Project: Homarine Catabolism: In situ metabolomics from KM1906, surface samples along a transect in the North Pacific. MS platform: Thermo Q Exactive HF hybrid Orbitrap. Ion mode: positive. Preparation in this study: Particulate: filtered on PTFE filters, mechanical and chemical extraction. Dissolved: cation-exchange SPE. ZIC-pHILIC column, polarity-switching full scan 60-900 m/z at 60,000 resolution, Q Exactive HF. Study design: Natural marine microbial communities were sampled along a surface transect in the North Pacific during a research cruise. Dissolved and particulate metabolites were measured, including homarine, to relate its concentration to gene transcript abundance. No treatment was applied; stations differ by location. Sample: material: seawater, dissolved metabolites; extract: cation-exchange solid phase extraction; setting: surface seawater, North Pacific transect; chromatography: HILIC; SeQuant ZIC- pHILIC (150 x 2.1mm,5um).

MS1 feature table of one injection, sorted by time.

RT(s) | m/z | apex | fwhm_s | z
891 | 502.881 | 1.6e4 | 21 | -
892 | 335.978 | 2.9e4 | 44 | -
892 | 240.918 | 2.8e4 | 40 | -
892 | 185.117 | 2.4e4 | 49 | -
892 | 338.870 | 2.0e4 | 38 | -
892 | 480.860 | 1.7e4 | 7 | -
892 | 294.973 | 1.7e4 | 23 | -
892 | 81.070 | 1.7e4 | 52 | -
892 | 210.196 | 1.6e4 | 48 | -
893 | 294.952 | 5.7e4 | 45 | -
893 | 89.108 | 5.2e4 | 188 | -
893 | 220.925 | 4.0e4 | 50 | -
893 | 404.859 | 1.9e4 | 74 | -
895 | 234.077 | 8.1e4 | 73 | -
895 | 261.121 | 2.1e4 | 65 | -
896 | 356.880 | 3.1e4 | 42 | -
896 | 272.143 | 1.7e4 | 77 | -
897 | 268.250 | 1.8e4 | 41 | -
897 | 462.147 | 1.7e4 | 13 | -
897 | 383.877 | 1.6e4 | 67 | -
897 | 300.885 | 3.6e4 | 54 | -
897 | 186.944 | 2.0e4 | 75 | -
899 | 105.043 | 4.2e4 | 42 | -
899 | 416.862 | 1.7e4 | 66 | -
899 | 156.077 | 1.6e4 | 89 | -
901 | 130.061 | 1.8e4 | 51 | -
902 | 136.076 | 1.8e4 | 51 | -
902 | 471.936 | 1.6e4 | 23 | -
903 | 397.916 | 5.3e4 | 171 | -
904 | 556.842 | 1.7e4 | 49 | -
905 | 124.041 | 1.7e4 | 22 | -
906 | 162.907 | 2.8e4 | 29 | -
906 | 277.098 | 1.7e4 | 27 | -
910 | 170.154 | 1.7e4 | 94 | -
910 | 157.074 | 1.7e4 | 59 | -
910 | 99.045 | 1.6e4 | 8 | -
912 | 238.034 | 3.7e4 | 17 | -
912 | 172.097 | 1.6e4 | 45 | -
913 | 416.374 | 1.8e4 | 7 | -
913 | 108.045 | 1.6e4 | 66 | -
913 | 401.887 | 5.8e4 | 182 | -
914 | 552.871 | 3.1e4 | 136 | -
915 | 340.348 | 1.6e4 | 90 | -
916 | 357.099 | 1.8e4 | 8 | -
917 | 229.199 | 1.7e4 | 124 | -
918 | 227.255 | 1.8e4 | 86 | -
919 | 97.051 | 1.6e4 | 22 | -
922 | 120.972 | 2.0e4 | 57 | -
925 | 318.939 | 4.6e4 | 178 | -
925 | 423.869 | 1.6e4 | 17 | -
926 | 474.894 | 1.0e5 | 183 | -
926 | 398.913 | 3.4e4 | 155 | -
926 | 581.842 | 1.7e4 | 25 | -
929 | 124.041 | 1.7e4 | 28 | -
929 | 369.135 | 1.7e4 | 69 | -
931 | 203.078 | 3.9e4 | 16 | -
934 | 174.113 | 1.7e4 | 15 | -
934 | 660.816 | 1.6e4 | 35 | -
938 | 120.972 | 1.8e4 | 43 | -
939 | 61.048 | 1.7e4 | 12 | -
941 | 313.983 | 5.0e4 | 156 | -
941 | 304.899 | 4.9e4 | 153 | -
941 | 210.196 | 1.6e4 | 18 | -
942 | 518.901 | 4.0e4 | 53 | 1
942 | 435.951 | 2.8e4 | 120 | -
942 | 499.894 | 2.0e4 | 58 | -
942 | 382.130 | 1.6e4 | 18 | -
943 | 100.113 | 1.1e5 | 212 | -
944 | 184.889 | 2.0e4 | 110 | -
945 | 77.039 | 4.1e4 | 105 | -
950 | 295.973 | 2.5e4 | 39 | -
950 | 357.973 | 2.4e4 | 80 | -
951 | 469.938 | 7.0e4 | 183 | -
951 | 495.935 | 2.5e4 | 102 | -
952 | 422.912 | 2.1e4 | 25 | -
952 | 185.154 | 1.8e4 | 147 | -
953 | 578.868 | 3.6e4 | 139 | -
954 | 440.906 | 3.1e4 | 173 | -
954 | 573.912 | 2.6e4 | 31 | -
954 | 597.878 | 1.8e4 | 38 | -
955 | 393.958 | 2.7e4 | 83 | -
955 | 591.923 | 2.0e4 | 67 | -
956 | 470.938 | 3.0e4 | 29 | -
956 | 197.154 | 1.9e4 | 12 | -
956 | 451.928 | 1.6e4 | 36 | -
958 | 186.149 | 1.8e4 | 82 | -
958 | 227.255 | 1.7e4 | 39 | -
958 | 678.827 | 1.7e4 | 13 | -
958 | 289.248 | 1.6e4 | 24 | -
959 | 392.960 | 4.2e4 | 151 | -
959 | 522.872 | 3.6e4 | 73 | -
959 | 626.846 | 1.7e4 | 44 | -
960 | 230.175 | 1.6e4 | 29 | -
962 | 501.889 | 1.7e4 | 114 | -
962 | 133.097 | 4.1e4 | 36 | -
965 | 426.884 | 1.8e4 | 69 | -
966 | 471.936 | 1.8e4 | 99 | -
967 | 582.839 | 3.1e4 | 166 | -
967 | 124.040 | 1.7e4 | 64 | -
967 | 523.872 | 1.6e4 | 12 | -
967 | 195.122 | 1.6e4 | 44 | -
968 | 596.878 | 2.8e4 | 106 | -
968 | 241.003 | 1.6e4 | 70 | -
970 | 595.882 | 1.7e4 | 79 | -
972 | 384.403 | 1.9e4 | 102 | -
973 | 227.257 | 1.7e4 | 17 | -
974 | 212.212 | 2.0e4 | 52 | -
975 | 577.871 | 1.8e4 | 44 | -
976 | 254.988 | 2.1e4 | 13 | -
978 | 500.890 | 4.1e4 | 106 | -
981 | 362.929 | 2.8e4 | 126 | -
984 | 141.113 | 3.6e4 | 132 | -
984 | 547.915 | 1.8e4 | 66 | -
984 | 441.903 | 1.7e4 | 29 | -
986 | 130.061 | 1.7e4 | 71 | -
990 | 60.058 | 4.1e4 | 61 | -
990 | 513.946 | 2.8e4 | 86 | -
990 | 180.102 | 1.7e4 | 7 | -
992 | 468.942 | 2.1e4 | 117 | -
993 | 674.856 | 1.7e4 | 78 | -
993 | 138.091 | 1.6e4 | 34 | -
994 | 227.201 | 1.7e4 | 27 | -
994 | 135.067 | 1.6e4 | 117 | -
995 | 212.165 | 2.0e4 | 52 | -
995 | 101.035 | 1.7e4 | 74 | -
995 | 210.196 | 1.6e4 | 31 | -
998 | 356.280 | 2.0e4 | 82 | -
1000 | 149.117 | 1.9e4 | 43 | -
1000 | 249.185 | 1.8e4 | 65 | -
1000 | 317.943 | 1.6e4 | 59 | -
1001 | 186.149 | 1.7e4 | 62 | -
1002 | 473.897 | 3.0e4 | 94 | -
1003 | 443.898 | 1.6e4 | 101 | -
1003 | 626.846 | 1.6e4 | 8 | -
1004 | 390.964 | 4.4e4 | 132 | -
1004 | 244.933 | 4.2e4 | 148 | -
1004 | 476.891 | 2.3e4 | 40 | -
1004 | 482.836 | 2.1e4 | 21 | -
1004 | 151.097 | 1.6e4 | 24 | -
1005 | 109.065 | 2.0e4 | 62 | -
1010 | 314.147 | 1.7e4 | 28 | -
1010 | 475.893 | 3.0e4 | 181 | -
1010 | 656.845 | 2.3e4 | 119 | -
1010 | 660.816 | 1.6e4 | 37 | -
1013 | 77.039 | 4.2e4 | 12 | -
1014 | 136.076 | 2.2e4 | 167 | -
1014 | 517.904 | 1.8e4 | 141 | -
1015 | 444.895 | 2.6e4 | 74 | -
1016 | 457.880 | 2.6e4 | 163 | -
1016 | 124.041 | 2.3e4 | 44 | -
1016 | 111.117 | 1.9e4 | 28 | -
1016 | 170.118 | 1.8e4 | 59 | -
1016 | 185.154 | 1.7e4 | 60 | -
1016 | 366.917 | 1.6e4 | 12 | -
1017 | 97.051 | 1.6e4 | 60 | -
1019 | 156.991 | 2.2e4 | 58 | -
1019 | 129.066 | 1.8e4 | 6 | -
1019 | 178.123 | 1.6e4 | 112 | -
1020 | 80.050 | 1.1e5 | 29 | -
1021 | 504.861 | 2.7e4 | 11 | -
1021 | 144.081 | 2.2e4 | 19 | -
1021 | 166.064 | 2.0e4 | 64 | -
1021 | 521.876 | 1.7e4 | 87 | -
1022 | 416.861 | 1.6e4 | 43 | -
1023 | 84.058 | 1.9e4 | 61 | -
1026 | 77.039 | 4.0e4 | 8 | -
1026 | 321.914 | 3.1e4 | 111 | -
1026 | 210.196 | 2.1e4 | 8 | -
1026 | 581.842 | 1.6e4 | 36 | -
1028 | 471.936 | 1.7e4 | 23 | -
1030 | 323.910 | 2.2e4 | 111 | -
1031 | 381.880 | 2.4e4 | 75 | -
1035 | 383.876 | 1.9e4 | 68 | -
1037 | 164.930 | 3.2e4 | 46 | -
1038 | 556.842 | 1.7e4 | 18 | -
1039 | 421.873 | 1.6e4 | 36 | -
1040 | 120.972 | 2.7e4 | 45 | -
1040 | 164.107 | 1.6e4 | 10 | -
1040 | 577.871 | 1.6e4 | 25 | -
1041 | 382.877 | 6.5e4 | 183 | -
1042 | 399.891 | 6.6e4 | 180 | -
1042 | 103.087 | 3.9e4 | 4 | -
1042 | 354.099 | 1.7e4 | 9 | -
1043 | 422.869 | 5.6e4 | 103 | -
1043 | 106.972 | 2.3e4 | 30 | -
1043 | 480.860 | 1.8e4 | 12 | -
1043 | 506.853 | 1.7e4 | 32 | -
1043 | 315.920 | 1.6e4 | 10 | -
1044 | 277.098 | 2.2e4 | 38 | -
1044 | 404.859 | 1.9e4 | 69 | -
1045 | 322.910 | 9.5e4 | 182 | -
1045 | 127.087 | 1.9e4 | 176 | -
1046 | 395.920 | 5.9e4 | 135 | -
1046 | 600.849 | 3.3e4 | 82 | -
1046 | 186.944 | 2.3e4 | 62 | -
1046 | 208.934 | 2.3e4 | 54 | -
1046 | 335.978 | 1.9e4 | 71 | -
1046 | 266.915 | 1.8e4 | 110 | -
1047 | 202.922 | 5.7e4 | 52 | -
1047 | 478.865 | 5.6e4 | 69 | -
1047 | 300.885 | 3.1e4 | 48 | -
1047 | 344.892 | 2.4e4 | 34 | -
1048 | 144.927 | 6.9e4 | 81 | -
1048 | 268.893 | 2.2e4 | 29 | -
1048 | 375.938 | 2.0e4 | 46 | -
1049 | 452.881 | 1.8e4 | 33 | -
1049 | 295.973 | 1.6e4 | 13 | -
1049 | 82.053 | 1.6e4 | 40 | -
1050 | 203.956 | 3.6e4 | 60 | -
1050 | 151.097 | 1.7e4 | 37 | -
1050 | 280.900 | 1.6e4 | 32 | -
1051 | 168.946 | 6.1e4 | 62 | -
1051 | 220.925 | 4.3e4 | 50 | -
1051 | 402.885 | 3.9e4 | 33 | -
1051 | 517.904 | 1.6e4 | 9 | -
1052 | 162.929 | 6.7e4 | 79 | -
1052 | 502.881 | 2.4e4 | 26 | -
1052 | 185.154 | 1.9e4 | 44 | -
1053 | 240.918 | 3.0e4 | 54 | -
1053 | 186.953 | 2.3e4 | 51 | -
1053 | 124.097 | 1.7e4 | 89 | -
1054 | 234.918 | 4.7e4 | 48 | -
1056 | 142.948 | 5.6e4 | 77 | -
1056 | 93.045 | 1.6e4 | 35 | -
1057 | 136.950 | 2.8e4 | 35 | -
1057 | 211.169 | 1.9e4 | 52 | -
1058 | 125.108 | 1.8e4 | 22 | -
1060 | 584.791 | 2.6e4 | 25 | -
1061 | 522.817 | 2.3e4 | 18 | -
1061 | 662.768 | 2.1e4 | 8 | -
1061 | 97.085 | 1.6e4 | 14 | -
1062 | 93.041 | 2.2e4 | 50 | -
1063 | 112.095 | 1.6e4 | 11 | -
1064 | 344.929 | 2.8e4 | 19 | -
1064 | 124.039 | 2.0e4 | 12 | -
1064 | 195.088 | 1.9e4 | 42 | -
1065 | 97.040 | 7.8e4 | 20 | -
1065 | 347.879 | 6.8e4 | 21 | -
1065 | 96.056 | 4.5e4 | 20 | -
1065 | 803.676 | 4.0e4 | 10 | -
1065 | 602.746 | 3.7e4 | 13 | -
1065 | 319.880 | 2.9e4 | 15 | -
1065 | 159.022 | 2.8e4 | 14 | -
1065 | 107.061 | 2.7e4 | 11 | -
1065 | 590.715 | 2.5e4 | 15 | -
1065 | 86.097 | 2.3e4 | 19 | -
1065 | 363.844 | 2.3e4 | 18 | -
1065 | 786.649 | 2.0e4 | 8 | -
1065 | 423.915 | 2.0e4 | 12 | -
1065 | 213.077 | 2.0e4 | 26 | -
1065 | 101.035 | 1.7e4 | 47 | -
1065 | 425.856 | 1.7e4 | 18 | -
1065 | 105.070 | 1.7e4 | 46 | -
1066 | 568.733 | 5.8e4 | 14 | -
1066 | 77.039 | 4.9e4 | 70 | -
1066 | 597.791 | 4.7e4 | 12 | -
1066 | 85.051 | 4.4e4 | 8 | -
1066 | 123.055 | 3.2e4 | 26 | -
1066 | 352.937 | 2.6e4 | 17 | -
1066 | 258.930 | 2.5e4 | 13 | -
1066 | 108.045 | 2.0e4 | 40 | -
1066 | 808.631 | 2.0e4 | 12 | -
1066 | 144.081 | 1.7e4 | 33 | -
1066 | 439.884 | 1.6e4 | 14 | -
1067 | 497.832 | 1.1e5 | 10 | -
1067 | 793.766 | 5.9e4 | 9 | -
1067 | 542.889 | 4.5e4 | 12 | -
1067 | 781.694 | 4.2e4 | 10 | -
1067 | 788.810 | 3.8e4 | 8 | -
1067 | 562.809 | 3.0e4 | 21 | -
1067 | 624.728 | 2.6e4 | 15 | -
1067 | 540.741 | 2.1e4 | 12 | -
1067 | 135.067 | 2.0e4 | 35 | -
1068 | 536.841 | 9.3e4 | 12 | -
1068 | 502.787 | 7.8e4 | 12 | -
1068 | 278.862 | 6.3e4 | 15 | -
1068 | 754.757 | 5.0e4 | 10 | -
1068 | 798.721 | 4.8e4 | 10 | -
1068 | 771.784 | 4.4e4 | 9 | -
1068 | 382.888 | 4.3e4 | 19 | -
1068 | 357.892 | 2.8e4 | 18 | -
1068 | 289.248 | 1.7e4 | 51 | -
1069 | 776.739 | 7.4e4 | 10 | -
1069 | 516.863 | 4.3e4 | 8 | -
1069 | 592.836 | 4.0e4 | 12 | -
1069 | 521.819 | 3.2e4 | 11 | -
1069 | 341.862 | 3.2e4 | 15 | -
1069 | 581.760 | 2.8e4 | 13 | -
1069 | 574.825 | 2.4e4 | 10 | -
1069 | 759.712 | 2.3e4 | 10 | -
1069 | 325.885 | 2.3e4 | 16 | -
1069 | 562.721 | 1.9e4 | 11 | -
1069 | 182.027 | 1.9e4 | 21 | -
1069 | 576.805 | 1.8e4 | 6 | -
1069 | 259.937 | 1.1e5 | 14 | -
1069 | 307.946 | 1.0e5 | 20 | -
1069 | 285.964 | 6.9e4 | 18 | -
1069 | 300.844 | 6.1e4 | 19 | -
1069 | 264.893 | 3.8e4 | 13 | -
1069 | 298.959 | 3.8e4 | 11 | -
1069 | 517.862 | 2.8e4 | 15 | -
1069 | 535.782 | 2.7e4 | 9 | -
1069 | 127.112 | 2.1e4 | 32 | -
1069 | 261.143 | 2.1e4 | 111 | -
1069 | 579.781 | 1.6e4 | 13 | -
1070 | 362.847 | 8.8e4 | 20 | -
1070 | 547.845 | 3.9e4 | 14 | -
1070 | 569.827 | 3.3e4 | 15 | -
1070 | 640.787 | 2.5e4 | 15 | 1
1070 | 286.874 | 2.2e4 | 19 | -
1070 | 99.067 | 2.1e4 | 34 | -
1070 | 84.045 | 1.9e4 | 45 | -
1070 | 93.045 | 1.9e4 | 42 | -
1070 | 174.113 | 1.8e4 | 85 | -
1070 | 216.159 | 1.8e4 | 67 | -
1070 | 302.990 | 1.7e4 | 19 | -
1070 | 172.097 | 1.7e4 | 23 | -
1071 | 328.834 | 7.0e4 | 23 | -
1071 | 322.826 | 3.0e4 | 17 | -
1071 | 381.854 | 2.3e4 | 13 | -
1071 | 121.101 | 1.9e4 | 42 | -
1071 | 158.118 | 1.8e4 | 7 | -
1071 | 484.832 | 1.7e4 | 21 | -
1071 | 157.122 | 1.7e4 | 132 | -
1071 | 232.114 | 1.7e4 | 50 | -
1071 | 72.045 | 1.6e4 | 34 | -
1072 | 539.844 | 1.8e4 | 7 | -
1072 | 368.827 | 1.7e4 | 20 | -
1072 | 179.064 | 1.6e4 | 79 | -
1073 | 384.829 | 2.8e4 | 22 | -
1073 | 366.911 | 2.7e4 | 15 | -
1074 | 112.062 | 9.0e4 | 15 | -
1074 | 520.355 | 3.1e4 | 6 | -
1074 | 544.799 | 2.5e4 | 26 | -
1074 | 124.041 | 1.9e4 | 30 | -
1074 | 197.154 | 1.9e4 | 10 | -
1074 | 169.086 | 1.9e4 | 193 | -
1074 | 227.254 | 1.8e4 | 29 | -
1074 | 635.831 | 1.7e4 | 9 | -
1075 | 480.818 | 2.7e4 | 13 | -
1075 | 462.147 | 1.9e4 | 79 | -
1076 | 369.861 | 2.0e4 | 21 | -
1077 | 662.768 | 1.9e4 | 11 | -
1078 | 186.185 | 2.4e4 | 21 | -
1078 | 188.128 | 1.9e4 | 20 | -
1079 | 166.064 | 1.6e4 | 40 | -
1080 | 147.113 | 2.7e4 | 30 | -
1080 | 129.077 | 2.3e4 | 52 | -
1080 | 124.041 | 2.2e4 | 21 | -
1081 | 600.849 | 1.8e4 | 66 | -
1081 | 578.867 | 1.6e4 | 51 | -
1082 | 300.928 | 2.2e4 | 29 | -
1083 | 84.081 | 1.6e4 | 46 | -
1084 | 323.910 | 1.6e4 | 178 | -
1085 | 317.943 | 1.7e4 | 12 | -
1085 | 381.880 | 1.7e4 | 10 | -
1086 | 357.973 | 1.6e4 | 67 | -
1086 | 421.873 | 1.6e4 | 53 | -
1087 | 101.079 | 1.6e4 | 15 | -
1089 | 393.958 | 1.8e4 | 16 | -
1090 | 504.861 | 2.2e4 | 55 | -
1090 | 362.928 | 1.9e4 | 69 | -
1092 | 390.964 | 2.8e4 | 101 | -
1092 | 522.872 | 1.6e4 | 66 | -
1093 | 294.972 | 1.6e4 | 13 | -
1095 | 303.903 | 1.9e4 | 51 | -
1095 | 240.142 | 1.7e4 | 84 | -
1096 | 464.796 | 1.6e4 | 8 | -
1097 | 359.881 | 7.3e4 | 12 | -
1097 | 170.154 | 1.8e4 | 167 | -
1098 | 408.800 | 2.8e4 | 11 | -
1098 | 200.968 | 2.2e4 | 51 | -
1098 | 354.926 | 9.2e4 | 13 | -
1098 | 386.818 | 6.7e4 | 11 | -
1098 | 420.832 | 1.8e4 | 15 | -
1098 | 227.254 | 1.7e4 | 23 | -
1099 | 387.912 | 2.1e4 | 9 | -
1101 | 80.050 | 1.1e5 | 51 | -
1101 | 124.041 | 2.1e4 | 12 | -
1101 | 442.814 | 1.9e4 | 15 | -
1102 | 125.107 | 1.7e4 | 26 | -
1103 | 193.002 | 2.7e4 | 18 | -
1103 | 197.017 | 1.7e4 | 25 | -
1104 | 582.839 | 2.1e4 | 122 | -
1104 | 157.086 | 1.7e4 | 7 | -
1105 | 473.897 | 2.0e4 | 178 | -
1106 | 82.066 | 1.7e4 | 140 | -
1107 | 124.041 | 2.3e4 | 11 | -
1109 | 356.279 | 1.9e4 | 218 | -
1110 | 312.040 | 1.6e4 | 46 | -
1114 | 443.899 | 1.8e4 | 7 | -
1114 | 176.961 | 1.6e4 | 23 | -
1114 | 469.938 | 3.8e4 | 110 | -
1114 | 381.880 | 1.8e4 | 88 | -
1115 | 123.081 | 1.6e4 | 31 | -
1116 | 249.185 | 1.7e4 | 47 | -
1119 | 440.906 | 2.3e4 | 44 | -
1120 | 135.117 | 1.6e4 | 9 | -
1123 | 124.097 | 1.8e4 | 82 | -
1124 | 276.921 | 1.6e4 | 19 | -
